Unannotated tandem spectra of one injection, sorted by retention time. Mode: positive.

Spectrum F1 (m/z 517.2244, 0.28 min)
175.107 100.0; 158.081 38.3;
129.101 10.9; 176.110 8.6;
130.049 4.3; 159.084 4.0;
84.045 2.2

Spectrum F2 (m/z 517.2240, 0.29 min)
175.107 100.0; 158.080 40.8;
129.101 12.7; 176.111 11.8;
130.050 7.0; 159.083 3.2;
84.044 2.3

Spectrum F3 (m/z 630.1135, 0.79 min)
465.081 100.0; 139.037 75.1;
257.046 57.4; 327.047 49.9;
275.051 41.5; 329.060 34.7;
425.083 32.5; 287.054 32.3;
447.069 31.6; 263.052 28.8;
499.058 26.8; 297.034 21.8;
482.052 21.8; 179.030 20.7;
127.040 16.7

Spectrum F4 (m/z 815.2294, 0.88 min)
188.070 100.0; 205.096 36.5;
127.038 25.5; 443.097 24.8;
305.064 23.7; 275.053 22.0;
139.037 21.1; 307.078 19.1;
189.073 16.6; 287.056 15.9;
425.085 15.8; 146.061 15.4;
263.056 13.2; 317.064 12.1;
611.143 10.9; 179.033 10.8;
444.101 8.5; 151.037 8.3

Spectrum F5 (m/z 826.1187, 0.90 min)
622.028 100.0; 188.070 33.7;
623.032 20.5; 205.096 13.1;
189.075 5.0; 624.036 2.6;
540.006 2.4

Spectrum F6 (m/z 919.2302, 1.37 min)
307.081 100.0; 139.038 68.7;
308.084 17.5; 181.049 10.1;
289.070 8.2; 151.039 7.9;
169.049 7.3; 140.042 5.1;
309.086 2.4; 163.038 2.1

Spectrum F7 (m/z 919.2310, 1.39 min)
307.081 100.0; 139.038 65.0;
308.084 17.1; 181.049 9.7;
151.038 8.1; 169.048 7.8;
289.070 7.5; 140.041 5.3;
309.086 2.5; 163.038 2.0

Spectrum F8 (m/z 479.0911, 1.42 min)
139.038 100.0; 363.040 25.0;
381.050 16.2; 243.018 14.6;
140.042 11.0; 345.030 10.3;
261.028 8.6; 163.041 6.8;
393.050 6.1; 257.029 6.0;
319.013 6.0; 225.005 5.9;
251.037 5.4; 337.023 5.2;
335.059 4.9; 289.069 4.6;
364.043 4.6; 181.049 4.4

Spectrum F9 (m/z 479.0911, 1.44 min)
139.038 100.0; 363.039 15.1;
225.006 13.3; 243.017 10.9;
381.049 9.2; 261.028 8.5;
140.041 6.2; 163.038 5.3;
345.024 4.9; 337.018 4.4;
319.016 4.3; 205.048 4.1;
237.006 3.7; 181.049 3.7;
393.049 3.4; 257.029 3.3;
198.993 3.2; 239.021 3.2

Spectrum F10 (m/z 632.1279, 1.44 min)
139.038 100.0; 329.063 66.7;
307.081 38.1; 363.038 15.3;
181.048 13.7; 381.051 11.3;
289.068 9.8; 335.059 9.4;
151.039 8.9; 330.068 8.0;
169.051 7.8; 326.055 7.4;
345.026 6.8; 531.080 6.4;
308.083 6.1; 140.043 5.1;
344.063 4.9; 364.043 4.4

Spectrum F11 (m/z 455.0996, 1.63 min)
139.038 100.0; 347.045 17.8;
245.039 11.6; 365.048 9.2;
377.055 8.6; 140.043 8.3;
329.032 7.7; 221.011 7.4;
209.010 6.7; 123.041 6.6;
348.046 6.1; 195.092 5.8;
239.022 5.7; 124.045 5.7;
176.024 5.6; 236.030 5.5;
190.999 5.3; 179.001 5.0

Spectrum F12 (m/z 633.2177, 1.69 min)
139.038 100.0; 291.086 81.5;
313.055 73.8; 295.044 33.9;
123.044 26.5; 277.033 24.2;
267.049 23.2; 165.019 21.9;
165.052 19.0; 292.089 15.7;
147.041 12.3; 314.061 12.1;
233.042 11.9; 249.041 11.5;
153.019 11.1; 205.014 11.1;
221.042 8.8; 207.063 8.6

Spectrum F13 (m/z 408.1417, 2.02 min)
232.071 100.0; 241.075 83.5;
217.069 41.3; 320.107 27.1;
166.045 21.0; 204.061 18.9;
144.036 13.7; 194.080 11.7;
175.049 11.5; 195.087 11.0;
269.057 10.8; 287.067 10.5;
210.077 10.5; 223.065 10.3;
235.080 9.9; 195.057 8.1;
153.042 7.7; 273.051 5.8

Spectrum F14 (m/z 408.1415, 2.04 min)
232.071 100.0; 241.076 93.9;
217.069 57.9; 320.107 31.1;
204.062 25.3; 166.044 19.8;
287.066 16.5; 144.036 15.2;
195.086 14.7; 175.049 14.2;
235.079 13.9; 223.066 13.4;
153.041 13.4; 194.079 12.1;
269.055 11.8; 273.049 7.7;
210.076 7.5; 195.057 7.0

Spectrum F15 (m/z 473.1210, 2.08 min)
315.061 100.0; 297.050 82.2;
84.960 36.5; 195.086 23.3;
279.040 16.1; 102.968 11.6;
316.066 8.3; 163.037 7.0;
298.054 5.4; 287.062 5.1;
294.037 4.6

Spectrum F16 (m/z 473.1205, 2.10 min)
315.060 100.0; 297.050 83.9;
84.961 37.9; 279.041 20.5;
102.969 12.7; 195.086 12.7;
298.052 10.8; 163.039 9.3;
316.063 9.0; 287.064 7.2;
120.980 6.8; 283.061 6.6;
317.060 5.2

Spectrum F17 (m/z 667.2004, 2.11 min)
315.060 100.0; 297.050 66.6;
279.039 18.9; 316.064 8.3;
298.053 8.1; 84.960 4.7;
473.117 4.1; 195.086 4.0

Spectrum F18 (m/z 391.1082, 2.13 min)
195.087 100.0; 138.065 20.6;
196.090 10.7

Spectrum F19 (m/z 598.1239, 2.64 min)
449.086 100.0; 287.060 76.1;
257.042 60.6; 409.089 49.1;
465.051 47.5; 289.065 46.7;
247.063 45.6; 275.057 44.2;
139.038 43.7; 163.038 43.4;
431.078 43.2; 313.063 41.0;
410.088 39.1; 311.046 38.6;
127.037 36.7; 205.050 34.3;
288.051 33.3; 151.041 30.8

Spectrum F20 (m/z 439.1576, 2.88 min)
439.158 100.0; 185.041 10.7;
202.058 10.4; 259.073 5.3;
201.038 3.8; 203.063 3.0;
157.047 2.7

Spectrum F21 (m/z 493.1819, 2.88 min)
175.108 100.0; 158.081 89.0;
319.078 30.8; 129.102 21.9;
151.039 21.0; 139.037 11.0;
159.082 11.0; 163.039 9.8;
176.108 7.7; 130.047 7.5;
153.018 5.6; 277.082 5.6

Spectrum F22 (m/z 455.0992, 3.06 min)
139.038 100.0; 347.043 22.6;
365.054 11.1; 140.041 7.8;
227.024 6.7; 329.030 6.7;
221.045 6.3; 291.085 5.6;
317.033 5.5; 233.042 4.9;
165.018 4.7; 239.023 4.7;
244.068 4.7; 209.011 4.5;
348.041 4.4; 225.005 4.4;
245.030 4.3; 197.011 4.1

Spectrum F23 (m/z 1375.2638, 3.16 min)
139.038 100.0; 459.092 40.9;
289.070 39.7; 151.038 23.5;
460.095 10.4; 307.081 9.2;
140.042 7.7; 153.018 7.5;
290.074 6.6; 152.041 2.1;
461.098 2.1

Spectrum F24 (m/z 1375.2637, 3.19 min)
139.038 100.0; 459.092 41.0;
289.070 39.1; 151.038 23.2;
460.095 10.1; 307.081 9.3;
153.018 7.8; 140.042 7.4;
290.073 6.4; 461.097 2.1

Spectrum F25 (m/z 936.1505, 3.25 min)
481.074 100.0; 139.038 28.9;
289.070 15.4; 482.078 12.3;
459.092 4.8; 151.036 4.4;
474.108 3.3; 290.071 3.1;
307.077 2.7; 153.018 2.2;
483.079 2.2; 473.105 2.2

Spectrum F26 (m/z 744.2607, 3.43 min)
250.106 100.0; 262.108 53.2;
205.048 23.7; 400.137 15.5;
570.161 14.3; 251.109 12.9;
177.053 12.4; 139.037 10.5;
153.019 9.2; 263.109 8.7;
206.053 6.4; 217.049 6.4;
327.085 5.0; 355.083 4.2;
163.039 4.0; 401.142 4.0;
418.147 3.7; 287.055 3.4

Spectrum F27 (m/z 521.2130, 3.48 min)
179.070 100.0; 139.039 34.1;
175.108 24.1; 347.112 18.1;
181.049 14.5; 158.081 11.6;
180.072 10.2; 163.038 9.7;
329.100 5.8; 191.069 5.7;
348.114 5.4; 209.082 3.4;
129.102 3.2; 140.042 2.6;
151.037 2.5; 130.049 2.2

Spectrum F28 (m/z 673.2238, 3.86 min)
347.112 100.0; 179.069 94.1;
499.123 72.0; 139.038 71.8;
329.100 61.5; 153.018 42.9;
175.107 30.2; 181.049 29.2;
191.069 27.3; 500.128 24.2;
163.039 20.4; 158.081 17.4;
330.105 15.2; 348.114 14.7;
180.074 11.6; 311.092 9.3;
137.059 8.2; 129.104 5.7

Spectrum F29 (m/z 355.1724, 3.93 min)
355.172 100.0; 177.162 17.0;
121.101 5.8; 107.084 4.4;
353.194 4.3; 203.050 4.3;
119.087 4.2

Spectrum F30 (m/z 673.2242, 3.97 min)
139.038 100.0; 179.070 98.8;
175.107 28.2; 191.069 18.8;
158.080 15.8; 163.039 13.0;
329.100 11.9; 140.041 9.9;
180.074 8.5; 153.018 7.2;
499.123 5.8; 330.105 5.4;
500.124 5.0; 181.051 4.5;
348.118 3.7; 379.033 3.7;
505.057 3.2; 347.112 3.2

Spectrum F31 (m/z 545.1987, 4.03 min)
545.200 100.0; 403.100 35.8;
543.180 18.9; 367.083 18.4;
207.100 15.0; 385.091 13.8;
313.069 13.3; 151.039 9.8;
223.097 9.7; 319.081 8.2;
139.038 7.6; 287.053 6.4;
140.043 5.7; 163.038 5.5

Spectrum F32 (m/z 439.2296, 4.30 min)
439.230 100.0; 261.178 10.5;
259.169 5.2; 369.184 5.1;
167.032 4.5; 277.176 4.4;
153.016 3.0; 139.041 2.9;
193.088 2.4; 167.071 1.7;
107.046 1.7

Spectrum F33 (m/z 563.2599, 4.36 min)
221.117 100.0; 319.081 44.8;
151.039 36.9; 139.039 23.9;
222.120 21.0; 175.107 18.9;
389.157 17.5; 320.083 13.2;
158.080 10.2; 181.045 8.0;
301.071 5.4; 390.160 4.8;
191.070 4.3; 184.072 3.7;
152.042 3.2; 163.031 3.1

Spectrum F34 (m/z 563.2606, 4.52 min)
319.081 100.0; 221.117 48.7;
389.159 37.7; 139.038 31.4;
181.049 20.5; 320.084 16.8;
151.037 15.7; 175.107 13.8;
301.068 10.3; 163.039 8.4;
390.161 7.2; 222.120 6.5;
233.116 6.5; 158.081 6.1;
153.053 4.7; 371.147 3.3;
129.100 3.1; 209.117 3.1

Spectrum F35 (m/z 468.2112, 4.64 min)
335.093 100.0; 333.081 34.6;
339.177 22.2; 355.142 19.7;
139.038 18.8; 81.074 17.2;
219.018 14.2; 147.044 13.1

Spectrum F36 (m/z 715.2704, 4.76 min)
221.116 100.0; 139.038 87.9;
175.107 24.7; 163.039 22.2;
233.117 21.8; 151.038 14.8;
222.119 10.7; 140.042 10.6;
541.168 9.5; 158.079 9.4;
371.148 8.6; 319.077 8.5;
165.055 6.8; 542.173 5.5;
301.067 5.3; 153.018 4.7;
302.071 3.4; 152.039 3.2

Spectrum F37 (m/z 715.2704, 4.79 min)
221.117 100.0; 139.038 78.7;
163.039 24.8; 175.107 19.8;
151.040 17.3; 233.117 15.7;
222.120 13.6; 301.072 11.3;
319.078 11.1; 371.148 9.8;
165.053 9.4; 140.042 9.0;
158.081 8.8; 153.018 6.8;
234.118 5.0; 541.167 4.3;
389.158 3.7; 372.154 2.5

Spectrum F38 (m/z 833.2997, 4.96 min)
833.300 100.0; 175.034 26.6;
453.150 7.8; 147.040 4.2;
439.140 2.7; 331.086 2.6

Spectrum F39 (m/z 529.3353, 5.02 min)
529.335 100.0; 527.317 10.4;
139.036 5.0; 331.077 3.9

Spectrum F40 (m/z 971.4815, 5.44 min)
971.485 100.0

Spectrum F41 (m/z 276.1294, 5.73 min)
274.274 100.0; 256.263 17.5;
88.077 5.5; 106.087 5.0

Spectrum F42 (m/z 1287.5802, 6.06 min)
625.160 100.0; 1287.582 59.8;
626.158 20.4; 305.085 16.5;
685.404 15.9; 343.065 15.1;
435.326 8.1; 686.406 7.5;
419.327 7.0; 453.333 5.5;
417.318 5.1; 437.341 5.0;
163.058 4.9; 627.165 4.0;
553.397 3.6; 535.371 3.4;
405.315 3.4; 135.118 3.3

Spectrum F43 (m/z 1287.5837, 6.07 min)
625.156 100.0; 1287.581 57.3;
435.320 40.4; 417.311 34.5;
163.060 32.2; 535.377 28.2;
553.387 27.9; 626.166 27.4;
305.085 25.2; 453.334 19.6;
436.332 15.1; 191.178 15.1;
245.153 14.1; 1283.590 13.6;
536.382 13.5; 454.342 13.1;
405.318 12.0; 159.028 11.5

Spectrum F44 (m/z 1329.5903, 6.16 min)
625.159 100.0; 1329.593 71.7;
727.422 44.8; 728.422 25.3;
343.061 21.4; 626.165 18.4;
305.082 17.3; 659.135 10.2;
1326.613 9.4; 627.158 8.2;
655.170 8.1; 639.178 6.8;
163.058 5.8; 729.431 5.6;
131.047 5.4; 1325.605 5.1;
335.095 4.9; 417.317 4.8

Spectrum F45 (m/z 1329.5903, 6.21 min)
625.158 100.0; 1329.592 60.7;
727.419 31.4; 343.062 21.0;
626.158 19.1; 728.424 16.1;
305.082 15.5; 131.048 8.6;
659.127 7.7; 729.425 4.3;
724.910 4.0; 627.167 4.0;
538.377 3.6; 673.151 3.3;
299.072 3.2; 453.332 3.1;
660.151 3.1; 639.182 2.9

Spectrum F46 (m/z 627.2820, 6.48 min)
627.281 100.0; 624.034 51.5;
567.266 11.4; 625.031 10.1;
542.005 7.8; 479.994 6.0;
568.257 5.7

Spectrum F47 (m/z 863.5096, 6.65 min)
861.497 100.0; 863.511 81.4;
184.073 27.2; 860.477 13.2;
859.478 7.5; 861.420 4.7

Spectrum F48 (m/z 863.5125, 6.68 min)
863.512 100.0; 861.497 66.8;
184.073 25.2; 860.487 7.8;
535.290 7.4; 859.477 5.7;
551.282 3.8; 569.297 3.8

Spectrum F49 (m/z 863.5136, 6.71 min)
861.496 100.0; 863.514 91.9;
860.488 13.5; 535.290 10.1;
859.475 8.7; 184.074 8.4;
567.272 6.2; 569.291 3.2;
551.275 2.8

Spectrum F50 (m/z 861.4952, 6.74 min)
861.500 100.0; 859.484 79.5;
184.074 27.3; 535.292 9.0;
537.303 7.5; 549.258 5.8;
569.281 3.9; 857.464 3.6

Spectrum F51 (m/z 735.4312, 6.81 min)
735.431 100.0; 441.209 8.6;
184.071 6.9; 733.421 5.1;
442.213 4.7

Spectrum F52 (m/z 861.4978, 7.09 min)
861.495 100.0; 184.072 21.0;
859.473 18.5; 858.469 6.9;
551.277 4.6

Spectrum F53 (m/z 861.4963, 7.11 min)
861.498 100.0; 859.481 23.0;
184.074 20.2; 551.282 19.0;
858.466 9.4; 335.259 7.0;
857.453 6.0; 313.270 5.2;
552.281 4.9

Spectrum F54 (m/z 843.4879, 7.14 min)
843.486 100.0; 184.073 62.8;
273.187 10.3; 313.272 6.4;
185.084 4.6

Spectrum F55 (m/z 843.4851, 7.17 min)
843.487 100.0; 184.073 67.3;
535.284 8.2; 291.198 7.8;
313.267 7.7; 841.475 7.3;
273.187 5.8; 365.233 5.4;
335.255 5.3

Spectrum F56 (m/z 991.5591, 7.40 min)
991.564 100.0; 989.551 6.2;
184.073 6.1; 697.349 4.5;
987.581 4.4

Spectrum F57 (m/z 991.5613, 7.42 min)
991.562 100.0; 184.075 7.5

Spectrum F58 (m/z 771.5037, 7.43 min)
583.253 100.0; 609.449 81.6;
515.110 36.4; 610.455 23.5;
270.982 19.0; 184.074 16.4

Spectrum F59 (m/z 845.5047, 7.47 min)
845.505 100.0; 184.073 26.8;
843.482 16.0; 313.277 14.4;
365.233 9.9; 551.285 5.6;
273.185 5.5; 535.286 5.5;
185.078 4.3; 585.449 4.2;
291.196 4.0

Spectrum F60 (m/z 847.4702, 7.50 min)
847.468 100.0; 845.502 86.3;
313.273 7.8; 535.289 6.3;
184.072 6.0; 591.227 5.3;
365.231 4.2; 551.288 4.2;
844.489 4.0; 273.183 3.4;
603.468 3.3; 659.364 2.3;
291.195 2.2; 604.458 2.1;
185.077 2.0; 536.285 1.9;
843.500 1.9

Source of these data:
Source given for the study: food metagenome
Acquired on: maXis
Run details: material: Green tea; method: C18 reversed-phase UHPLC, maXis Impact, positive mode; extract: ethanol
Dataset: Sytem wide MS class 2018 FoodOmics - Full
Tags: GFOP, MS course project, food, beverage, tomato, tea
